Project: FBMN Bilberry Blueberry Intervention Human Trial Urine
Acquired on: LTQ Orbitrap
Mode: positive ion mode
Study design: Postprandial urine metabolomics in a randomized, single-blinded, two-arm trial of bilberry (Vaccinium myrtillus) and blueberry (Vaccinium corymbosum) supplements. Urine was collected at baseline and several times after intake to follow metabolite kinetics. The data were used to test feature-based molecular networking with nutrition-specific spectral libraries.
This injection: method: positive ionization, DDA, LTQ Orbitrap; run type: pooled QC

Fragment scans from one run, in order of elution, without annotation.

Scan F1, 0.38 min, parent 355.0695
mass:143.030 | h:218; mass:189.046 | h:166; mass:189.100 | h:163; mass:189.121 | h:167; mass:189.129 | h:145; mass:189.178 | h:141; mass:189.217 | h:146; mass:200.967 | h:187; mass:263.124 | h:156; mass:266.999 | h:407; mass:285.010 | h:1000; mass:341.291 | h:150; mass:341.386 | h:410; mass:343.672 | h:145

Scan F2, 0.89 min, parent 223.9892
mass:52.985 | h:448; mass:52.997 | h:648; mass:53.001 | h:374; mass:53.003 | h:362; mass:53.010 | h:297; mass:53.013 | h:287; mass:53.023 | h:426; mass:53.025 | h:329; mass:53.036 | h:314; mass:53.060 | h:300; mass:68.068 | h:314; mass:183.964 | h:839; mass:201.974 | h:1000; mass:219.984 | h:426

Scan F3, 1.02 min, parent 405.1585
mass:143.038 | h:70; mass:158.920 | h:71; mass:189.078 | h:57; mass:189.125 | h:61; mass:189.164 | h:99; mass:189.184 | h:66; mass:191.773 | h:83; mass:200.968 | h:87; mass:236.998 | h:1000; mass:263.134 | h:89; mass:307.015 | h:57; mass:307.687 | h:66; mass:341.390 | h:279; mass:343.682 | h:89

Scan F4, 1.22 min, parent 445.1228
mass:143.035 | h:105; mass:156.980 | h:108; mass:189.132 | h:162; mass:189.160 | h:105; mass:189.207 | h:122; mass:191.769 | h:128; mass:200.971 | h:171; mass:252.974 | h:186; mass:263.138 | h:126; mass:307.680 | h:118; mass:312.774 | h:99; mass:341.370 | h:489; mass:343.691 | h:115; mass:429.088 | h:1000

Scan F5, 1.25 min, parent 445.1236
mass:143.032 | h:137; mass:189.195 | h:121; mass:189.208 | h:115; mass:189.222 | h:141; mass:200.045 | h:100; mass:200.968 | h:155; mass:207.915 | h:103; mass:263.140 | h:123; mass:312.756 | h:107; mass:313.072 | h:84; mass:341.318 | h:462; mass:343.696 | h:158; mass:348.945 | h:83; mass:429.089 | h:1000

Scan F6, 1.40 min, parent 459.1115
mass:143.035 | h:60; mass:189.107 | h:45; mass:189.132 | h:51; mass:189.166 | h:36; mass:189.209 | h:77; mass:189.234 | h:49; mass:191.771 | h:57; mass:200.046 | h:33; mass:200.968 | h:58; mass:230.059 | h:1000; mass:263.140 | h:61; mass:307.682 | h:42; mass:341.412 | h:187; mass:343.695 | h:57

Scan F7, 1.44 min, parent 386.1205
mass:143.034 | h:108; mass:189.119 | h:74; mass:189.172 | h:79; mass:189.196 | h:111; mass:191.769 | h:120; mass:200.046 | h:67; mass:200.968 | h:126; mass:210.114 | h:75; mass:263.144 | h:103; mass:307.682 | h:79; mass:326.087 | h:1000; mass:341.403 | h:333; mass:343.698 | h:95; mass:348.935 | h:72

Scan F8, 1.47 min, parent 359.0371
mass:143.032 | h:110; mass:183.005 | h:365; mass:183.052 | h:187; mass:189.131 | h:108; mass:189.182 | h:127; mass:200.047 | h:82; mass:200.964 | h:144; mass:207.917 | h:85; mass:214.995 | h:153; mass:263.144 | h:114; mass:307.675 | h:80; mass:341.073 | h:1000; mass:341.400 | h:367; mass:343.697 | h:106

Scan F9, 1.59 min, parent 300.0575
mass:88.910 | h:70; mass:143.037 | h:135; mass:156.985 | h:88; mass:162.022 | h:1000; mass:189.107 | h:77; mass:189.126 | h:105; mass:189.181 | h:146; mass:189.223 | h:93; mass:191.772 | h:95; mass:200.048 | h:87; mass:200.968 | h:147; mass:207.920 | h:94; mass:263.150 | h:124; mass:283.685 | h:235

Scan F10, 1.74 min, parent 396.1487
mass:143.029 | h:116; mass:151.062 | h:445; mass:156.975 | h:86; mass:189.106 | h:85; mass:189.150 | h:81; mass:189.175 | h:97; mass:189.230 | h:102; mass:200.966 | h:135; mass:263.132 | h:124; mass:283.104 | h:708; mass:341.342 | h:280; mass:341.388 | h:212; mass:343.686 | h:130; mass:378.140 | h:1000

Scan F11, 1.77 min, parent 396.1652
mass:151.062 | h:633; mass:189.190 | h:34; mass:189.206 | h:40; mass:189.222 | h:28; mass:200.049 | h:38; mass:200.965 | h:38; mass:207.916 | h:31; mass:263.145 | h:43; mass:283.104 | h:1000; mass:312.881 | h:29; mass:341.411 | h:136; mass:343.701 | h:41; mass:353.259 | h:42; mass:378.140 | h:308

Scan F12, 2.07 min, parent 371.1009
mass:90.878 | h:49; mass:143.030 | h:94; mass:189.167 | h:59; mass:189.184 | h:61; mass:189.230 | h:68; mass:200.966 | h:124; mass:207.916 | h:69; mass:263.141 | h:80; mass:312.841 | h:66; mass:341.276 | h:48; mass:341.382 | h:306; mass:343.694 | h:111; mass:348.959 | h:51; mass:355.070 | h:1000

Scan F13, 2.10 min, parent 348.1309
mass:88.911 | h:59; mass:137.060 | h:1000; mass:143.035 | h:76; mass:189.147 | h:54; mass:189.172 | h:83; mass:189.204 | h:77; mass:191.769 | h:77; mass:194.065 | h:58; mass:200.965 | h:90; mass:207.910 | h:60; mass:263.138 | h:83; mass:312.839 | h:49; mass:341.373 | h:240; mass:343.688 | h:73

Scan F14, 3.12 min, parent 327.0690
mass:88.911 | h:88; mass:151.037 | h:1000; mass:189.093 | h:112; mass:189.118 | h:85; mass:189.167 | h:151; mass:189.198 | h:82; mass:189.233 | h:84; mass:191.768 | h:76; mass:199.021 | h:234; mass:200.046 | h:67; mass:200.969 | h:150; mass:251.000 | h:333; mass:263.144 | h:151; mass:312.682 | h:76

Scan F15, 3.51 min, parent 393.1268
mass:143.033 | h:56; mass:189.114 | h:44; mass:189.158 | h:74; mass:189.185 | h:37; mass:189.216 | h:72; mass:197.067 | h:1000; mass:200.045 | h:46; mass:200.972 | h:72; mass:207.917 | h:48; mass:263.143 | h:51; mass:312.689 | h:51; mass:312.789 | h:41; mass:341.409 | h:192; mass:343.694 | h:49

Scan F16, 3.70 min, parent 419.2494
mass:150.085 | h:25; mass:191.089 | h:68; mass:192.096 | h:288; mass:193.102 | h:119; mass:210.129 | h:1000; mass:341.419 | h:40

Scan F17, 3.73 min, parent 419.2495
mass:143.046 | h:90; mass:189.109 | h:78; mass:189.184 | h:103; mass:189.234 | h:96; mass:191.089 | h:78; mass:191.784 | h:87; mass:192.096 | h:232; mass:193.102 | h:121; mass:200.970 | h:97; mass:207.915 | h:80; mass:210.128 | h:1000; mass:263.143 | h:76; mass:341.407 | h:283; mass:343.697 | h:68

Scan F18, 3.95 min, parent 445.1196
mass:143.042 | h:129; mass:189.047 | h:89; mass:189.066 | h:84; mass:189.118 | h:114; mass:189.178 | h:114; mass:189.217 | h:102; mass:191.780 | h:113; mass:200.969 | h:139; mass:263.140 | h:90; mass:307.699 | h:84; mass:341.021 | h:93; mass:341.374 | h:318; mass:343.690 | h:122; mass:429.089 | h:1000

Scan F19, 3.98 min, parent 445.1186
mass:143.033 | h:127; mass:189.047 | h:86; mass:189.131 | h:133; mass:189.156 | h:113; mass:189.185 | h:85; mass:200.048 | h:95; mass:200.967 | h:158; mass:207.916 | h:102; mass:263.145 | h:110; mass:341.019 | h:92; mass:341.387 | h:365; mass:343.696 | h:103; mass:359.030 | h:102; mass:429.089 | h:1000

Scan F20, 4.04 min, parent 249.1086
mass:68.058 | h:235; mass:68.065 | h:152; mass:68.068 | h:166; mass:68.076 | h:320; mass:68.083 | h:289; mass:68.087 | h:221; mass:143.041 | h:158; mass:171.065 | h:234; mass:189.075 | h:1000; mass:189.135 | h:212; mass:189.189 | h:157; mass:191.779 | h:185; mass:200.965 | h:243; mass:231.114 | h:173

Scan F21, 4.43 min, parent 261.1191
mass:68.094 | h:136; mass:68.100 | h:97; mass:76.917 | h:67; mass:136.076 | h:747; mass:143.028 | h:100; mass:151.073 | h:1000; mass:155.081 | h:98; mass:173.064 | h:140; mass:189.186 | h:119; mass:189.214 | h:131; mass:200.967 | h:138; mass:215.138 | h:119; mass:233.128 | h:513; mass:243.100 | h:276

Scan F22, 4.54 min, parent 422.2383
mass:143.031 | h:156; mass:175.148 | h:356; mass:189.134 | h:150; mass:189.150 | h:140; mass:189.223 | h:131; mass:200.047 | h:133; mass:200.965 | h:183; mass:207.915 | h:125; mass:263.140 | h:173; mass:301.118 | h:1000; mass:341.399 | h:490; mass:343.693 | h:129; mass:369.191 | h:150; mass:387.200 | h:134

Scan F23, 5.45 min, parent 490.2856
mass:143.034 | h:137; mass:189.012 | h:141; mass:189.041 | h:178; mass:189.097 | h:169; mass:189.164 | h:122; mass:189.239 | h:138; mass:191.769 | h:179; mass:200.047 | h:124; mass:200.965 | h:219; mass:263.140 | h:149; mass:341.359 | h:443; mass:343.692 | h:127; mass:467.799 | h:347; mass:473.258 | h:1000

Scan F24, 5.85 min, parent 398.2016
mass:143.040 | h:135; mass:189.014 | h:157; mass:189.057 | h:109; mass:189.089 | h:131; mass:189.116 | h:118; mass:189.139 | h:110; mass:189.160 | h:135; mass:189.178 | h:130; mass:191.777 | h:153; mass:200.044 | h:109; mass:200.962 | h:168; mass:263.144 | h:155; mass:319.099 | h:1000; mass:341.348 | h:488

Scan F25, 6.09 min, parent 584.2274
mass:200.143 | h:39; mass:202.159 | h:61; mass:211.123 | h:44; mass:237.196 | h:169; mass:241.100 | h:440; mass:326.223 | h:110; mass:330.028 | h:46; mass:341.403 | h:47; mass:348.039 | h:46; mass:357.163 | h:40; mass:392.200 | h:1000; mass:408.195 | h:231; mass:434.211 | h:199; mass:566.216 | h:38

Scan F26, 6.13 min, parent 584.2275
mass:189.066 | h:99; mass:189.142 | h:103; mass:191.771 | h:91; mass:200.965 | h:118; mass:237.197 | h:166; mass:241.101 | h:427; mass:263.135 | h:108; mass:341.381 | h:289; mass:343.687 | h:88; mass:392.200 | h:1000; mass:408.195 | h:219; mass:434.212 | h:232; mass:467.796 | h:204; mass:572.141 | h:201

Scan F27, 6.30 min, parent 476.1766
mass:143.049 | h:46; mass:189.056 | h:43; mass:189.078 | h:53; mass:189.156 | h:53; mass:189.210 | h:43; mass:191.790 | h:50; mass:200.966 | h:60; mass:223.095 | h:70; mass:263.145 | h:48; mass:265.107 | h:1000; mass:283.118 | h:540; mass:341.372 | h:156; mass:343.699 | h:44; mass:467.813 | h:116

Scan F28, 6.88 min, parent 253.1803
mass:68.055 | h:46; mass:68.058 | h:55; mass:68.076 | h:45; mass:68.080 | h:45; mass:68.085 | h:47; mass:68.098 | h:60; mass:68.102 | h:53; mass:137.059 | h:170; mass:189.164 | h:71; mass:200.963 | h:46; mass:217.123 | h:62; mass:217.158 | h:64; mass:235.133 | h:1000; mass:235.169 | h:417

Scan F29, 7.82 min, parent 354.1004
mass:143.035 | h:96; mass:173.072 | h:156; mass:189.076 | h:89; mass:189.109 | h:117; mass:189.164 | h:107; mass:189.227 | h:96; mass:200.964 | h:125; mass:263.144 | h:90; mass:267.000 | h:120; mass:275.147 | h:1000; mass:285.010 | h:260; mass:312.699 | h:84; mass:341.379 | h:311; mass:343.696 | h:92

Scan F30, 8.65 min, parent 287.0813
mass:68.052 | h:79; mass:68.065 | h:86; mass:68.068 | h:80; mass:68.077 | h:55; mass:68.081 | h:55; mass:68.089 | h:117; mass:68.094 | h:102; mass:68.099 | h:53; mass:143.034 | h:54; mass:177.067 | h:1000; mass:189.102 | h:54; mass:200.963 | h:70; mass:263.137 | h:52; mass:269.210 | h:86
